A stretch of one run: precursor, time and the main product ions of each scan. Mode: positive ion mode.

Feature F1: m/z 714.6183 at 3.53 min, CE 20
strong (>30%): 59.050 117.091 227.201 255.232
medium (5-30%): 115.076 133.086 175.132 177.113 413.307 441.334

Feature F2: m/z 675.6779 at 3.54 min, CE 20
strong (>30%): 59.050 71.103 117.091 175.133
medium (5-30%): 57.035 71.098 115.076 124.081 233.175 291.218

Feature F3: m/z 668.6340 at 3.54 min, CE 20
strong (>30%): 59.050 117.092 133.087 175.134 199.133
medium (5-30%): 57.034 89.060 115.076 224.876 451.478

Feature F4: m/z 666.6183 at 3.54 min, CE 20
strong (>30%): 59.050 117.091
medium (5-30%): 57.034 89.060 99.081 101.097 115.076 168.107 175.133 233.176

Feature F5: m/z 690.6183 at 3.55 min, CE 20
strong (>30%): 59.050 117.091 175.133
medium (5-30%): 102.068 115.076 124.081 133.086 146.094 168.107 233.175

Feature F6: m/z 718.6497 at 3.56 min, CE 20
strong (>30%): 59.050 115.076 117.091 133.086 184.075
medium (5-30%): 136.891 305.940

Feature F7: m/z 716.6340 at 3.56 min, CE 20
strong (>30%): 59.050 101.060 117.092 175.133
medium (5-30%): 89.060 131.089 133.086 177.112 190.120 233.175

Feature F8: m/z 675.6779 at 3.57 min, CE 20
strong (>30%): 59.050 117.092 175.133
medium (5-30%): 57.035 87.045 115.076 146.094 168.107 233.175 291.216

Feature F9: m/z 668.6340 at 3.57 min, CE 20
strong (>30%): 59.050 71.098 71.103 71.105 117.091
medium (5-30%): 89.061 115.076 133.086 199.133 215.128

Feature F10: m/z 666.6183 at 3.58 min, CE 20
strong (>30%): 59.050 117.091 175.133
medium (5-30%): 60.054 89.060 99.081 102.068 115.076 222.879 233.174

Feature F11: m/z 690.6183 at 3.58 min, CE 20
strong (>30%): 59.050 117.092 175.133 233.175
medium (5-30%): 57.035 87.045 124.081 133.087 146.094 168.107

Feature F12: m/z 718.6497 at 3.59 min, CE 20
strong (>30%): 59.050 101.060 117.091 164.921 175.131 184.074 385.826
medium (5-30%): 89.060 193.215 255.924

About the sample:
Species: Homo sapiens
MS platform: Thermo Q Exactive Plus Orbitrap
This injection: clinical group: lean; material: adipose tissue; depot location: Subcutaneous
Study: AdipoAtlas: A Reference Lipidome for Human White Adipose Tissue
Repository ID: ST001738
